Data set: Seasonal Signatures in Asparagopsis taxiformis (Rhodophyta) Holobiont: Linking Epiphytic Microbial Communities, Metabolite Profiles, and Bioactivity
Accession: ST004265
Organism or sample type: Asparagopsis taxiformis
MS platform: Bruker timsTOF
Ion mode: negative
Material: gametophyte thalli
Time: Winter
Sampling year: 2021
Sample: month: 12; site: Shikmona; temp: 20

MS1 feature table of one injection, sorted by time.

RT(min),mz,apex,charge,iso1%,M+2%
0.75,206.950,1.6e3,-,-,-
0.75,228.932,1.3e3,-,-,-
0.77,228.851,3.3e3,-,-,-
0.77,358.822,2.5e3,-,-,-
0.77,359.824,1.3e3,-,-,-
0.79,232.847,3.3e3,-,-,-
0.79,386.739,1.5e3,-,-,-
0.79,176.899,1.5e3,-,-,-
0.91,258.844,2.1e3,-,-,-
1.00,190.919,1.5e3,-,-,-
1.02,116.951,1.4e3,-,-,-
1.02,143.916,1.2e3,-,-,-
1.03,388.835,1.2e3,-,-,-
1.05,198.954,1.3e3,-,-,-
1.07,194.907,1.6e3,-,-,-
1.14,173.013,1.4e3,-,-,-
1.21,256.891,2.5e3,-,-,-
1.24,218.007,2.3e3,-,-,-
1.24,202.988,2.0e3,-,-,-
1.33,388.834,1.6e3,-,-,-
1.38,194.906,1.9e3,-,-,-
1.43,322.863,2.2e3,-,-,-
1.43,116.951,1.7e3,-,-,-
1.43,132.982,1.7e3,-,-,-
1.53,362.818,1.9e3,-,-,-
1.53,528.597,1.3e3,-,-,-
1.55,173.013,1.3e3,-,-,-
1.55,206.950,1.2e3,-,-,-
1.57,358.822,1.5e3,-,-,-
1.58,190.919,1.3e3,-,-,-
1.60,198.954,1.5e3,-,-,-
1.62,156.943,2.6e3,-,-,-
1.69,134.924,1.5e3,-,-,-
1.94,116.951,1.6e3,-,-,-
2.05,255.233,1.3e3,-,-,-
2.10,198.954,1.4e3,-,-,-
2.12,116.950,1.4e3,-,-,-
2.17,264.926,1.6e3,-,-,-
2.18,388.834,1.6e3,-,-,-
2.25,306.897,1.3e3,-,-,-
2.30,122.967,1.3e3,-,-,-
2.34,143.916,1.4e3,-,-,-
2.36,367.768,1.1e3,-,-,-
2.37,444.675,1.3e3,-,-,-
2.41,134.923,1.3e3,-,-,-
2.44,262.908,1.1e3,-,-,-
2.61,388.834,1.3e3,-,-,-
2.66,306.897,1.2e3,-,-,-
2.96,280.875,1.4e3,-,-,-
3.18,143.916,1.5e3,-,-,-
3.23,255.233,1.4e3,-,-,-
3.27,418.678,1.2e3,-,-,-
3.33,264.926,1.4e3,-,-,-
3.42,234.976,1.6e3,-,-,-
3.49,214.835,1.7e3,-,-,-
3.51,306.898,1.4e3,-,-,-
3.52,288.887,1.7e3,-,-,-
3.56,143.916,1.5e3,-,-,-
3.56,248.815,1.5e3,-,-,-
3.59,100.986,1.6e3,-,-,-
3.63,338.752,1.0e3,-,-,-
3.68,328.880,3.1e3,-,-,-
3.68,446.673,1.3e3,-,-,-
3.78,255.233,1.3e3,-,-,-
3.82,618.589,1.2e3,-,-,-
3.83,274.821,1.3e3,-,-,-
3.90,218.831,1.1e3,-,-,-
3.92,306.898,1.5e3,-,-,-
4.07,143.916,1.2e3,-,-,-
4.19,434.843,1.6e3,-,-,-
4.23,422.674,1.9e3,-,-,-
4.26,462.668,3.8e3,-,-,-
4.26,526.667,1.6e3,-,-,-
4.26,340.751,1.2e3,-,-,-
4.30,420.187,3.8e3,-,-,-
4.30,528.665,1.6e3,-,-,-
4.30,143.916,1.3e3,-,-,-
4.31,262.907,1.2e3,-,-,-
4.33,416.749,1.6e3,-,-,-
4.33,396.740,1.5e3,-,-,-
4.33,218.831,1.4e3,-,-,-
4.35,230.811,2.7e3,-,-,-
4.35,172.843,1.6e3,-,-,-
4.36,228.813,2.6e3,-,-,-
4.38,414.751,2.8e3,-,-,-
4.38,164.899,1.7e3,-,-,-
4.40,468.662,3.6e3,-,-,-
4.40,412.753,2.0e3,-,-,-
4.40,598.563,1.9e3,-,-,-
4.40,442.660,1.9e3,-,-,-
4.40,312.773,1.2e3,-,-,-
4.42,444.657,2.8e3,-,-,-
4.42,600.561,2.0e3,-,-,-
4.42,446.656,1.8e3,-,-,-
4.43,142.917,1.3e3,-,-,-
4.45,226.833,1.2e3,-,-,-
4.52,510.587,1.9e3,-,-,-
4.54,508.589,2.7e3,-,-,-
4.54,472.667,1.9e3,-,-,-
4.54,480.659,1.5e3,-,-,-
